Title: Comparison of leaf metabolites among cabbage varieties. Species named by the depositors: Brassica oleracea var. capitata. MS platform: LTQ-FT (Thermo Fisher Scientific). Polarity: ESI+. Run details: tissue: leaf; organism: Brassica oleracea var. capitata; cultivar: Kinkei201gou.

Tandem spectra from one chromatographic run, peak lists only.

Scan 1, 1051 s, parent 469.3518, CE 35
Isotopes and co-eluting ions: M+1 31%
262.0371/359
293.1551/686
307.0211/567
357.6857/288
386.8069/456
411.6606/266
428.0106/999
433.4589/456
442.8928/417
451.1796/296

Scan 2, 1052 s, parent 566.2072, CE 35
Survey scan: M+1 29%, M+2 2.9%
207.1429/272
225.1099/999
324.3005/87
324.9968/139
385.9348/169
386.7100/130
486.4294/287
548.1574/134
548.7693/147
557.7837/94

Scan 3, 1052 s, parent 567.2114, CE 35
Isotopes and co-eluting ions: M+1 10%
207.2000/342
208.2675/521
224.9716/999
226.0132/633
368.8661/186
386.9984/302
486.4723/238
513.1060/259
539.6680/197
549.2110/643

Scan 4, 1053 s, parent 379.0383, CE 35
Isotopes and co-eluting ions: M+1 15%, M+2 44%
310.0396/392
310.9537/999

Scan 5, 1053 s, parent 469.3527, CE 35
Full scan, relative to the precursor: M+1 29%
261.2101/635
293.0714/597
351.9060/325
363.9808/390
364.9305/324
373.9420/835
426.7006/389
428.0566/728
449.0713/458
451.0101/999

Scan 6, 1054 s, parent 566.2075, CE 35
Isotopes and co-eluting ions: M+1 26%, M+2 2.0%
207.2293/453
225.1316/999
324.0051/81
368.9608/108
386.3425/284
486.2694/56
530.8647/66
538.4860/85
547.4557/111
548.3969/77

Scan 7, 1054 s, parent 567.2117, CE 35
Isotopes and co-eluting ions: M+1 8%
207.0859/459
225.2696/999
226.0878/690
387.1716/235
424.3546/135
450.8804/111
463.1370/119
549.3928/609
550.0173/246
554.7769/531

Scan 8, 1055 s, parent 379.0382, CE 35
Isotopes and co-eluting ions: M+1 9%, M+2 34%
309.9762/323
310.9507/999

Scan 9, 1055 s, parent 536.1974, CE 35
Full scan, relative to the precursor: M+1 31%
210.1566/824
245.1928/892
323.3088/275
356.7508/999
376.2569/365
439.8387/610
467.0101/561
479.5710/747
501.0334/296
518.5249/514

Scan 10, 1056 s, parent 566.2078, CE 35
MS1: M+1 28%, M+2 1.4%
191.9869/72
207.1676/408
225.1039/999
324.8983/73
385.2523/125
386.2586/101
469.2356/70
538.3803/124
547.9448/338
548.5749/77

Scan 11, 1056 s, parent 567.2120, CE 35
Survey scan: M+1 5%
207.1156/232
208.0978/413
225.0237/999
226.1265/749
369.7350/296
387.3149/270
450.7657/294
474.5610/369
520.9935/264
548.4474/227

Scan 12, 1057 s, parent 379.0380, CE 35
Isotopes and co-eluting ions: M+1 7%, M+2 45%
309.9858/331
310.9721/999

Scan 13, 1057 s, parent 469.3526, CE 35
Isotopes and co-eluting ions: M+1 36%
293.1897/915
373.8909/999
405.1057/764
410.2010/891
419.8250/799
422.9045/785
425.9576/888
431.2270/908
449.2731/851
450.9733/901

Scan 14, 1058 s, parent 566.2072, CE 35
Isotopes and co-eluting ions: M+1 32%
206.9928/224
225.1313/999
353.3931/118
369.0753/81
386.7446/104
396.3669/94
466.2510/99
530.6793/279
548.2827/279
549.3335/212

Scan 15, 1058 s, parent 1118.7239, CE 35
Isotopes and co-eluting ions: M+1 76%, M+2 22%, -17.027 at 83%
975.0719/999

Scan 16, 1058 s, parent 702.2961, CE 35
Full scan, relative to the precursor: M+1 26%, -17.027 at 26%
219.2268/999
358.0062/153
441.9809/92
451.5029/95
515.0580/77
520.1090/171
522.4033/237
648.0856/137
666.5040/131
683.4896/85

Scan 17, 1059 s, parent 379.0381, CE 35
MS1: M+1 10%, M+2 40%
310.0090/398
310.9733/999

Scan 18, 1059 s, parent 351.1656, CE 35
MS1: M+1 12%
145.1028/87
157.1397/140
158.1106/538
175.1484/866
177.0363/999
201.1917/144
291.2500/150
292.2458/47
333.1634/630
334.2809/864

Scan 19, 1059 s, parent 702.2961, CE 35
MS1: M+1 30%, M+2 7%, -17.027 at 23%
219.1791/999
237.0981/99
358.2252/163
429.0848/57
440.7481/104
521.3641/76
522.4174/183
666.1775/86
683.9305/213
685.3539/143

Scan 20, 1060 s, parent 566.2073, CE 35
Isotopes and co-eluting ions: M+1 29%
207.1826/999
224.9104/833
236.9105/94
353.4338/137
395.2694/88
416.1088/129
530.7823/116
538.4465/301
547.8749/180
548.5452/259

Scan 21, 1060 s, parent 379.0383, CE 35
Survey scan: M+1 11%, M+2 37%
310.0523/366
310.9647/999

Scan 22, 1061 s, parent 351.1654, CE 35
145.0975/72
157.1717/126
175.1736/977
177.0325/999
201.1679/112
291.2246/149
292.1359/54
307.1846/41
333.1468/832
334.1924/880

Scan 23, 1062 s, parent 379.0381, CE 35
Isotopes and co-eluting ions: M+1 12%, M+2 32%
309.9853/309
310.9631/999

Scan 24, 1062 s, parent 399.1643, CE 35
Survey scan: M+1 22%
131.1346/417
163.1056/999
201.1706/165
205.1939/83
219.0271/63
237.0942/999
251.1565/81
323.0359/53
324.2813/47
381.1677/76

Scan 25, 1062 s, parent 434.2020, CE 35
131.1292/27
237.0755/306
255.1896/507
398.0806/114
399.0155/999
402.2377/37
415.8194/78
416.7569/94

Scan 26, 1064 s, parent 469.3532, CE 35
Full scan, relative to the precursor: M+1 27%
263.2807/866
328.3364/578
373.7270/428
378.0600/361
397.3091/473
407.2376/394
410.1880/460
422.9426/371
426.3885/297
452.2567/999

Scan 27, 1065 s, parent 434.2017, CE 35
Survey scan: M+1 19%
237.1294/322
255.1238/474
363.1912/37
398.4448/411
399.0628/999
416.4185/106

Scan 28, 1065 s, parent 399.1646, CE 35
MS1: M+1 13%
148.1429/38
161.0535/35
163.1782/757
189.2208/36
201.0454/93
205.1835/87
219.0826/117
237.0560/999
381.1483/69
383.1663/36

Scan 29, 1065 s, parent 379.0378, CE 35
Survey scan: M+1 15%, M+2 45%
310.0769/467
310.9392/999

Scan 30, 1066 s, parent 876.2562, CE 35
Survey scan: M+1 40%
369.1586/811
489.9656/289
530.4030/106
531.0101/999
634.5001/72
651.9066/912
761.2520/70
801.9255/118
818.5884/98
824.6349/234

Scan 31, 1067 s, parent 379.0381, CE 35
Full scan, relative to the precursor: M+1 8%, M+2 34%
309.9852/312
310.9755/999

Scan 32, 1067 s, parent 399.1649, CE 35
131.1228/375
163.1293/950
204.9670/135
219.0406/216
237.0617/999
247.2182/39
277.9733/43
353.1946/40
381.1339/53
382.2432/51

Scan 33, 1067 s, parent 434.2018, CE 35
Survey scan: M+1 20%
163.1812/24
237.0832/187
254.9836/243
398.8719/999
416.0561/52
425.3389/54

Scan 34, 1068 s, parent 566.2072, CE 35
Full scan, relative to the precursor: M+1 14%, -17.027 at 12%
175.0553/60
207.1403/436
225.0260/999
353.6870/23
536.6734/28
538.4511/20

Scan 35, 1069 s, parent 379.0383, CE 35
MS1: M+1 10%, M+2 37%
310.0085/298
310.9675/999

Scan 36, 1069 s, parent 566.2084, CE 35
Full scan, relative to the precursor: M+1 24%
175.1192/35
192.0352/47
207.1425/465
225.1278/999
441.2163/34
446.1437/27
473.0409/25
491.2376/24
534.3172/22
538.5498/41

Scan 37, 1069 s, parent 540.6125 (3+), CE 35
305.2136/407
347.1179/999
433.3313/100
451.2570/132
494.9476/196
496.2693/123
497.2221/120
509.2795/141
517.7700/133
522.4258/213

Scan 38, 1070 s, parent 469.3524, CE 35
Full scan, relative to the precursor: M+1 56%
225.0812/112
230.9055/89
290.0710/155
338.1789/130
366.7278/78
376.8141/138
405.2975/118
433.3278/112
451.3274/999
455.0366/150

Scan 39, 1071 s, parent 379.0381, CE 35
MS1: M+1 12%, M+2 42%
309.9934/296
310.9676/999

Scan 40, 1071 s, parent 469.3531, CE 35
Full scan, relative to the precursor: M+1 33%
195.0311/309
225.1421/436
265.2390/270
307.1819/430
353.3717/479
374.0512/534
427.9185/303
451.1953/999
452.3541/565
460.0311/488

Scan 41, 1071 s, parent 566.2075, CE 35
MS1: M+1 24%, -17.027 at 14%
175.2272/100
207.1969/489
225.0886/999
352.9885/39
368.9406/58
474.6833/47
516.8692/47
531.1787/68
548.2774/45
554.2455/127

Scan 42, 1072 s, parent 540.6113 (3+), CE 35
305.1395/999
347.1160/593
452.1077/236
453.0524/173
505.9271/176
523.0722/451
635.5765/210
676.4908/240
685.6992/386
736.3725/158

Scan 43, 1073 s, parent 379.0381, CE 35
310.0395/360
310.9802/999

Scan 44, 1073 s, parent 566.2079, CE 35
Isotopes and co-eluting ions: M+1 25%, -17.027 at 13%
206.9929/398
210.9839/74
225.1559/999
332.8658/77
445.4775/180
530.1769/144
538.2729/88
548.2718/256
550.4081/106
554.4160/74

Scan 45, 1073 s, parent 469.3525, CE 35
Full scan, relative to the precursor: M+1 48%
189.9985/113
299.1934/142
308.9749/183
341.2767/115
347.7345/135
388.7015/202
451.1421/999
453.1014/108
454.2622/135
457.4743/533

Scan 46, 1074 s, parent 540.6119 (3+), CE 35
305.2029/999
329.0087/410
347.0940/309
392.1033/148
433.5361/134
469.2471/144
521.0550/203
522.5700/206
523.2716/819
601.7918/137

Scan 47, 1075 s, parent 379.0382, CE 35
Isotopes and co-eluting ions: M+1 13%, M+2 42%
309.9767/304
310.9644/999

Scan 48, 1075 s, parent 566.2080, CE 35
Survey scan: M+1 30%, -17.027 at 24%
225.0050/999
411.4794/408
442.9014/471
446.2184/397
531.1479/576
544.8292/876
548.1923/956
548.9166/637
553.4953/677
555.3342/906

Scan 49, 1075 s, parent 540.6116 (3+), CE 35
244.7551/204
305.0800/999
329.0571/160
347.0334/432
379.1357/175
394.1547/202
508.1335/494
509.4510/195
523.2250/817
736.9234/313

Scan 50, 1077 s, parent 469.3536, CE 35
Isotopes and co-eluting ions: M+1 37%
263.0331/302
369.8557/313
412.1776/829
431.0183/331
437.3575/287
445.6609/625
451.2076/999
452.7807/309
457.9443/325
459.8424/498

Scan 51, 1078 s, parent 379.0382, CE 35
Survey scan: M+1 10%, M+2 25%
310.1509/477
311.0219/999

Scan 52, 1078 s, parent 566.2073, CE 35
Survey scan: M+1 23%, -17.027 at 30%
206.8750/290
224.9980/307
404.9916/292
433.1052/999
447.4797/155
456.9085/427
521.6424/201
538.2343/134
548.3128/368
554.3926/842

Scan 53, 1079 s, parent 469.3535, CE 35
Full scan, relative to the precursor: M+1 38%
288.8681/398
361.3078/355
419.3419/384
425.3031/561
426.1241/517
435.9282/320
450.8668/643
452.2337/412
453.4619/648
457.0059/999

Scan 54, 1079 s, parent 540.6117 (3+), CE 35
305.3227/999
310.0170/110
329.2778/125
347.2800/183
409.2021/87
445.4929/100
464.8157/115
523.2920/384
736.4866/215
967.2529/80

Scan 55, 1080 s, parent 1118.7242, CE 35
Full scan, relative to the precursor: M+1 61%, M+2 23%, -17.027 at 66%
663.1810/999

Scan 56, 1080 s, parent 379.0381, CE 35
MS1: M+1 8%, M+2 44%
310.0348/366
310.9460/999

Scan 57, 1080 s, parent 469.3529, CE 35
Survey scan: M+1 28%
307.1060/339
331.3745/356
341.8651/367
348.3346/450
392.0617/300
423.0650/490
425.2155/314
426.4314/249
451.2293/999
460.3401/814

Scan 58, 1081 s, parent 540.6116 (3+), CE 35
259.2764/222
305.0805/980
310.2952/408
312.2271/402
393.9822/639
407.3872/377
507.6267/378
523.2285/999
639.5339/359
736.3301/815

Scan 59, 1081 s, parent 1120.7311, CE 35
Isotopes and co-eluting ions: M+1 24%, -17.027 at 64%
781.3752/228
797.5403/159
878.0430/438
879.7560/509
890.0303/552
965.2437/397
987.5588/171
989.8972/999
1011.8872/392
1093.7612/366

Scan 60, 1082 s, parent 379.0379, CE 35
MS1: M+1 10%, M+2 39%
310.0119/309
310.9821/999

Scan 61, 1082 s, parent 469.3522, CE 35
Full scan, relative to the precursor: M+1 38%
252.7248/313
370.1393/726
389.8435/418
395.1770/324
409.0818/309
425.4073/539
428.0250/221
451.0119/637
452.0044/752
453.3101/999

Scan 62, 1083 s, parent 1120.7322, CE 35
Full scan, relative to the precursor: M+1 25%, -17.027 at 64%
560.2296/291
777.9000/286
877.9855/319
989.9805/896
1012.5264/280
1062.9542/346
1077.2817/285
1080.0388/999
1093.4419/352
1102.4152/323

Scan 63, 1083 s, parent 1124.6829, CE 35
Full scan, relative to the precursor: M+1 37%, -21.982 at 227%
994.5386/52
995.6589/77
1037.6729/25
1038.6415/35
1065.6421/676
1066.6301/999
1095.5911/27
1096.6946/41
1105.6428/140
1106.6062/251

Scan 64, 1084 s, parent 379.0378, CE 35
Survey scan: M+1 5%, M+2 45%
310.0573/373
310.9796/999

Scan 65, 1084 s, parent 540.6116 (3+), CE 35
229.2177/524
346.5031/893
394.3206/478
409.3392/550
419.3911/400
449.2354/854
545.7596/439
736.3885/690
737.0604/999
753.0519/629

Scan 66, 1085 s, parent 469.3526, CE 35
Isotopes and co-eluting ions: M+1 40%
229.0291/355
306.1664/320
369.8792/688
387.9425/999
410.2689/250
424.5032/260
425.3488/968
433.2708/443
441.5203/436
451.1170/499

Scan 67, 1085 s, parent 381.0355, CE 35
311.9311/309
312.9304/999

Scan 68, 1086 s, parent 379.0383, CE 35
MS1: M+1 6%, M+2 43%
309.9402/313
310.9251/999

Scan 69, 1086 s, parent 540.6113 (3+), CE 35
200.4642/348
394.3319/999
401.0398/537
408.1522/358
496.2263/741
523.7692/464
582.9613/789
619.2936/701
673.1580/448
736.2963/874

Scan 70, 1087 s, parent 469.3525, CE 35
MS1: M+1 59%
293.0699/591
307.0621/623
330.2278/411
355.0295/398
369.9632/734
372.9775/610
431.2618/492
451.2146/435
459.6753/999
460.8320/405

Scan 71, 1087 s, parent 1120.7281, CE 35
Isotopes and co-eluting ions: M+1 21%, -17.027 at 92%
648.3150/207
765.2582/272
801.6196/263
879.4148/547
889.9401/303
908.0431/166
989.4629/713
990.1755/999
1034.8375/216
1093.3832/571

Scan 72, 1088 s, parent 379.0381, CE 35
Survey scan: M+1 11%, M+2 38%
309.9938/346
310.9740/999

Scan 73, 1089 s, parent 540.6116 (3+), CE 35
229.0389/352
359.4155/433
378.1287/646
390.0944/318
392.9028/546
394.1348/409
419.2457/999
467.5059/307
472.6134/294
616.7536/440

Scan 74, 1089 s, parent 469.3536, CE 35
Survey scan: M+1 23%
306.8893/875
329.9019/619
340.1236/467
344.3279/460
348.0229/975
370.1176/999
395.2029/673
405.0681/875
428.2312/788
451.2971/811

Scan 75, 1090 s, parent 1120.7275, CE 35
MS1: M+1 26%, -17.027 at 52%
523.2386/145
604.0275/138
765.5856/281
879.4039/190
890.1418/427
911.1487/337
990.1147/842
1004.8790/181
1010.3563/399
1093.4817/999

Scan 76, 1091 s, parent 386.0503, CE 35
208.9405/86
240.0500/88
257.0621/999
310.9783/122
368.0728/22

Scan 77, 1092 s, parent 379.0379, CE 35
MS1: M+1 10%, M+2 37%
310.0502/369
310.9538/999

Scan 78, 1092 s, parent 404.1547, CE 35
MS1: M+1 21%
167.1999/511
174.8614/377
207.1879/422
225.1650/597
259.2357/427
300.9807/419
327.0011/442
360.0220/413
372.9236/999
376.1475/340

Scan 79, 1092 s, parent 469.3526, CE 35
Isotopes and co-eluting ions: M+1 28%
307.2252/322
308.2021/276
318.0626/415
329.2530/425
330.1488/999
348.0291/479
369.9338/307
410.1515/451
451.2768/503
460.1861/298

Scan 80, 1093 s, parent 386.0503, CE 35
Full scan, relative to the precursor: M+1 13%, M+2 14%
209.0595/83
239.9874/87
257.0109/999
310.9828/107

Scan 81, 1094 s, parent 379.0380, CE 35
309.9671/310
310.9469/999

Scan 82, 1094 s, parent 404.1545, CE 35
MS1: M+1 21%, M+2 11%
225.0381/266
257.2185/315
285.1393/479
301.1595/689
324.0469/134
341.1577/357
360.0898/126
365.4091/196
386.0818/542
394.7053/999

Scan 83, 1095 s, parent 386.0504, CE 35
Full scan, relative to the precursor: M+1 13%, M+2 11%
209.0826/102
240.1150/85
256.9879/999
311.0313/96
368.0574/21

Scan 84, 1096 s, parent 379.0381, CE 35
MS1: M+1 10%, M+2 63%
309.9632/307
310.9396/999

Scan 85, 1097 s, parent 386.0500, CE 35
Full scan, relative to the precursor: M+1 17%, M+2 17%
209.0708/74
239.9773/105
257.0720/999
311.0089/131

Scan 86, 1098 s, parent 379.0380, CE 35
310.0107/301
311.0431/999

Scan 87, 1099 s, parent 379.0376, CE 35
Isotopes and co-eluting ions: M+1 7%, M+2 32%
309.9838/326
310.9689/999

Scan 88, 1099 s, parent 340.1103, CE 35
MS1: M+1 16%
119.1475/44
120.1464/38
147.0888/838
148.0588/999
266.3106/21
322.2177/31

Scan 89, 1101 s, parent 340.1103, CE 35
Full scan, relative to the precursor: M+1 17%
120.0864/30
147.0407/876
148.0355/999
266.3000/20

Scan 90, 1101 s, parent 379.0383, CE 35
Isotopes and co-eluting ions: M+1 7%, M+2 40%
309.9896/344
310.9566/999

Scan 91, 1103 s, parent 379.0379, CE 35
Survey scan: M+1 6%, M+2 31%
309.9865/321
310.9867/999

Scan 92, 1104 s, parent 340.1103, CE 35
119.1270/52
147.0748/833
148.1165/999
322.0482/73

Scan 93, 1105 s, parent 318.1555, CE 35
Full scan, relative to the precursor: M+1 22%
144.0945/321
157.1039/198
158.0867/552
175.1383/999
201.0668/64
240.0356/46
258.1506/265
259.0718/51
300.1838/901
301.1259/836

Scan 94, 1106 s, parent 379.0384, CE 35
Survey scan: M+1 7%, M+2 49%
309.9969/306
310.9619/999

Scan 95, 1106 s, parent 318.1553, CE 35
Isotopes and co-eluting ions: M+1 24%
112.1372/37
144.1728/308
157.1097/238
158.0916/610
175.1725/960
201.1089/68
258.1495/303
283.1917/32
300.2034/999
301.1778/743

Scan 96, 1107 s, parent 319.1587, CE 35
144.1182/296
157.1819/211
158.1695/626
175.1410/999
176.1570/123
258.1288/234
259.2225/96
300.1756/819
301.1564/948
302.1595/249

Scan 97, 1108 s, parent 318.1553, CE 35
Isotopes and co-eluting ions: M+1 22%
144.1225/295
158.1495/494
175.2266/999
201.2139/53
240.2438/41
258.1163/231
259.1187/25
283.1068/29
300.1133/852
301.1128/721

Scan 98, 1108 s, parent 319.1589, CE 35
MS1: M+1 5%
144.0672/268
157.1783/216
158.1527/624
159.1414/149
175.1454/961
176.2054/251
258.1579/158
300.1793/639
301.1655/999
302.1915/469

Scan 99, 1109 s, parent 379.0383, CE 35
309.9636/319
310.9508/999

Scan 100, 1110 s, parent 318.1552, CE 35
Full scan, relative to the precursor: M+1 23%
144.1105/321
157.1054/218
158.1166/647
201.2296/44
239.1578/29
240.2534/50
258.0829/275
259.2202/54
300.1482/999
301.1717/851
